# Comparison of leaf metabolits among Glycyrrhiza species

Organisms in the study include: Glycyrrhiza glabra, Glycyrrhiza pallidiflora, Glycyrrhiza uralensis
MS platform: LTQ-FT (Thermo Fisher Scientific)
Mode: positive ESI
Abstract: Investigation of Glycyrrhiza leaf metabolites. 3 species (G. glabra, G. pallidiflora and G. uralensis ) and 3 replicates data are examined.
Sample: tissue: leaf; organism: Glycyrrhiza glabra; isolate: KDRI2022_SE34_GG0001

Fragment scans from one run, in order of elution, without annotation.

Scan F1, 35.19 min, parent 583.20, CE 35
strong (>30%): 547.17 565.00
medium (5-30%): 445.12 463.09 469.28 498.99 511.19 529.01
weak (<5%): 403.20 415.23 421.25 493.22

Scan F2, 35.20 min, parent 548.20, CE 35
strong (>30%): 233.12 336.93 355.04 494.96 512.87
medium (5-30%): 354.42 409.21 530.15
weak (<5%): 391.18

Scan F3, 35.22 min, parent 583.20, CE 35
strong (>30%): 547.04 565.19
medium (5-30%): 421.01 445.15 463.06 469.14 498.96 511.16 529.16
weak (<5%): 403.21 436.52 496.92 520.57 523.04 533.01 538.50 539.49

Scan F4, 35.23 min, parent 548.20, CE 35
strong (>30%): 233.18 336.93 354.92 495.02 513.02
medium (5-30%): 409.24 512.34 530.25
weak (<5%): 385.25 529.49

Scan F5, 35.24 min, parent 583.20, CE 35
strong (>30%): 547.03 564.55 565.28
medium (5-30%): 319.39 334.32 361.25 378.33 379.24 380.40 381.39 396.36 411.25 421.28 445.36 457.06 463.06 469.19 485.39 492.51 496.66 499.17 513.16 520.37 524.57 529.09 538.43 539.29 555.38

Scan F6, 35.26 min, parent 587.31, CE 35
strong (>30%): 425.31 431.20 489.28 517.26
medium (5-30%): 259.13 351.33 407.26 432.23 518.38 543.15 569.35
weak (<5%): 327.40 331.21 339.13 355.25 387.25 426.37 457.16 471.21 490.36

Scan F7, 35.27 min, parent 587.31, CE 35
strong (>30%): 425.30 431.20 489.26 517.25
medium (5-30%): 259.15 351.28 387.23 407.25 426.35 518.17 543.15 569.34
weak (<5%): 203.12 269.21 327.20 331.14 339.15 355.29 359.19 432.33 457.38 471.26 490.31 570.34

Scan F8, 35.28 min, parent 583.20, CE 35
strong (>30%): 547.13 565.12
medium (5-30%): 333.18 334.33 368.16 379.24 380.14 396.29 403.27 405.34 407.26 421.17 434.94 436.33 463.30 466.61 467.33 495.13 497.25 502.37 511.14 523.24 525.36 538.67 539.50 541.52 555.32 573.32

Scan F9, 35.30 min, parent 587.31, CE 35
strong (>30%): 425.32 431.21 489.27 517.24
medium (5-30%): 259.19 351.21 407.23 426.40 518.28 569.33
weak (<5%): 203.05 331.12 339.21 355.22 387.35 432.32 443.33 457.27 458.29 471.23 490.33 543.26

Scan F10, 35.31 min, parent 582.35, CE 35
strong (>30%): 255.31 270.11 302.40 366.30 378.39 424.46 521.43 538.20 539.28 541.08 554.30 564.14 565.13
medium (5-30%): 189.96 266.79 284.24 334.31 389.10 407.18 411.44 417.82 421.11 444.05 489.27 525.41 547.42 555.17 568.09

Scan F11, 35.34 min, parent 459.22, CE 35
strong (>30%): 175.17 193.18 211.18 441.01
medium (5-30%): 133.20 135.13 297.12 415.30 423.26
weak (<5%): 146.99 149.29 231.10 249.05 377.64 384.99 422.64 431.43 440.30 444.15

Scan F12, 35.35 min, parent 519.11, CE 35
strong (>30%): 271.12
medium (5-30%): 433.07

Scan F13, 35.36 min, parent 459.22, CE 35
strong (>30%): 193.17 211.11
medium (5-30%): 135.23 175.19 297.21 415.20 423.21 441.09
weak (<5%): 133.15 185.12 231.00 397.17 422.59

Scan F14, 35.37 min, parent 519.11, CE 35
strong (>30%): 271.09
medium (5-30%): 433.07

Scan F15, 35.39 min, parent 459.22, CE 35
strong (>30%): 193.07 211.18 297.21 423.15
medium (5-30%): 135.17 175.18 185.10 339.14 369.20 415.32 440.50 441.18 444.27
weak (<5%): 133.12 289.10 317.09 335.03 385.22 399.26 413.36

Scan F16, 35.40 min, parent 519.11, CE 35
strong (>30%): 271.12
medium (5-30%): 433.02

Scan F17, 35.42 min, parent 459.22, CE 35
strong (>30%): 211.12 297.19 415.20 441.12
medium (5-30%): 135.08 175.22 185.09 193.12 283.31 369.28 373.23 377.43 423.12 444.30
weak (<5%): 133.09 231.03 270.91 289.19 317.21 332.89 338.97 361.34 390.18 397.35 399.23 429.24 431.33 441.83

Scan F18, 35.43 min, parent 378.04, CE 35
strong (>30%): 310.01

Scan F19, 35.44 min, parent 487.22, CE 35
strong (>30%): 443.28
medium (5-30%): 325.26 469.25
weak (<5%): 277.22 444.37

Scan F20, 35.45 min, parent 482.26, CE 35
strong (>30%): 438.21
medium (5-30%): 396.24
weak (<5%): 420.26 464.36

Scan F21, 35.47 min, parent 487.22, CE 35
strong (>30%): 443.25
medium (5-30%): 325.19 469.31
weak (<5%): 277.19 444.37

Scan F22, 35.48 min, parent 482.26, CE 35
strong (>30%): 438.18
medium (5-30%): 396.34 447.35 464.40 465.22
weak (<5%): 285.17 358.13 378.29 395.12 420.27

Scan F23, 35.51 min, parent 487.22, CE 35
strong (>30%): 443.26
medium (5-30%): 325.16 469.30
weak (<5%): 277.21 444.28

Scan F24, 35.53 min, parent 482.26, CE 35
strong (>30%): 438.17
medium (5-30%): 378.31 396.34 464.30
weak (<5%): 302.25 465.18

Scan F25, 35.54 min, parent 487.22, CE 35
strong (>30%): 443.27
medium (5-30%): 325.29 469.31
weak (<5%): 277.17 444.22

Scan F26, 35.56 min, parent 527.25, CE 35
strong (>30%): 287.07 289.06 483.35
medium (5-30%): 243.09 245.16 263.29 279.30 441.20
weak (<5%): 509.18

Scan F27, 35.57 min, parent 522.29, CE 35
strong (>30%): 274.07 504.21
medium (5-30%): 153.15 221.29 273.18 286.13 315.68 326.97 360.17 361.31 365.12 366.33 396.28 417.29 418.33 440.86 449.28 461.39 462.84 478.45 479.36 486.29 490.41 494.35 495.24 497.75 505.23 508.42

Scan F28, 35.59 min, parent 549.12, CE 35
strong (>30%): 301.13
weak (<5%): 463.01

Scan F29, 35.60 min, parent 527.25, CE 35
strong (>30%): 287.16 289.18 483.27
medium (5-30%): 243.14 245.15 263.24 279.19 441.23
weak (<5%): 509.29

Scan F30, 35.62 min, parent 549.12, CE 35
strong (>30%): 301.10
weak (<5%): 462.97

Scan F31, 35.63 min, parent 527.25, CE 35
strong (>30%): 287.13 289.09 483.26
medium (5-30%): 243.04 245.09 263.26 279.18 441.22 509.22

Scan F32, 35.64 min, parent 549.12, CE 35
strong (>30%): 301.13
medium (5-30%): 462.97

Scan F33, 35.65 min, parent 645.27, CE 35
strong (>30%): 483.28
medium (5-30%): 484.31
weak (<5%): 365.14 421.16

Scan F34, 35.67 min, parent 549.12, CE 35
strong (>30%): 301.12
medium (5-30%): 463.00

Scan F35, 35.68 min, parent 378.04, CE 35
strong (>30%): 310.00

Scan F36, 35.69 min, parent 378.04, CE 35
strong (>30%): 309.96

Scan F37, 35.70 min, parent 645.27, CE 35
strong (>30%): 483.26
medium (5-30%): 484.30
weak (<5%): 365.15 421.18

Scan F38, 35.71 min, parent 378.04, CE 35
strong (>30%): 309.98

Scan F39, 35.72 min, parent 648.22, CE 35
strong (>30%): 501.13
medium (5-30%): 340.11 455.23 483.16
weak (<5%): 358.16 366.22 384.16 402.09 433.20 519.10 580.14 630.21

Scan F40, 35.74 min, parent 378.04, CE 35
strong (>30%): 309.95

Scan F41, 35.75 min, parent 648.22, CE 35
strong (>30%): 501.14
medium (5-30%): 340.15 455.22 483.14
weak (<5%): 358.14 366.22 384.18 402.16 433.16 519.11 559.25 630.30

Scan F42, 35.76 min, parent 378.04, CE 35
strong (>30%): 310.00

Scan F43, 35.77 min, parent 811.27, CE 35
strong (>30%): 679.78 680.55 736.31 737.04 788.16
medium (5-30%): 665.87 666.58 722.59 727.77 789.09 793.26 794.08 801.67
weak (<5%): 308.20 421.35 439.16 456.27 538.32 723.56 728.62 792.46

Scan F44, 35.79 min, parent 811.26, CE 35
strong (>30%): 679.84 680.53 736.39 737.04 788.12
medium (5-30%): 666.11 722.37 723.10 727.71 789.03 792.71 793.60 801.74
weak (<5%): 308.24 456.27 538.30 666.92 671.33 714.25 728.48 780.31

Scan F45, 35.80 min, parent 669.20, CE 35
strong (>30%): 633.14 651.03
medium (5-30%): 445.06 531.10 549.03 555.05 597.18 615.13
weak (<5%): 463.03 501.11 511.10 513.17 579.10 584.97

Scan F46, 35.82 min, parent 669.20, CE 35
strong (>30%): 633.06 650.98
medium (5-30%): 445.10 531.10 549.09 555.09 597.09 615.07
weak (<5%): 427.04 462.98 469.08 511.12 513.03 585.02

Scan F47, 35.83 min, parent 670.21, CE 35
strong (>30%): 634.12 651.97
medium (5-30%): 446.13 513.99 532.05 550.01 555.90 598.14 616.09
weak (<5%): 445.18 463.31 502.16 512.17 541.07 580.21 626.20

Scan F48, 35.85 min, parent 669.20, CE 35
strong (>30%): 633.12 650.95
medium (5-30%): 445.08 513.04 531.07 548.97 555.06 597.15 615.03
weak (<5%): 427.12 463.02 469.14 511.13 579.12 585.06

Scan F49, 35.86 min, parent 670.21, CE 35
strong (>30%): 634.07 651.96
medium (5-30%): 446.15 512.10 532.18 550.09 556.06 598.10 616.13
weak (<5%): 444.96 463.12 464.02 470.11 513.06 514.08 531.49 541.25 580.04 585.93 634.73

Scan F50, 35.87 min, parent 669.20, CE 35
strong (>30%): 633.09 650.98
medium (5-30%): 445.09 511.10 513.14 531.06 548.97 555.08 597.07 615.08
weak (<5%): 427.18 463.04 469.20 501.16 579.16 585.07

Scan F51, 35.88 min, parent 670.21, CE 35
strong (>30%): 634.16 651.94
medium (5-30%): 445.25 446.17 532.18 549.83 556.22 598.18 616.14
weak (<5%): 345.03 464.23 490.04 512.17 514.14 541.19 580.19 586.04 625.63 626.32
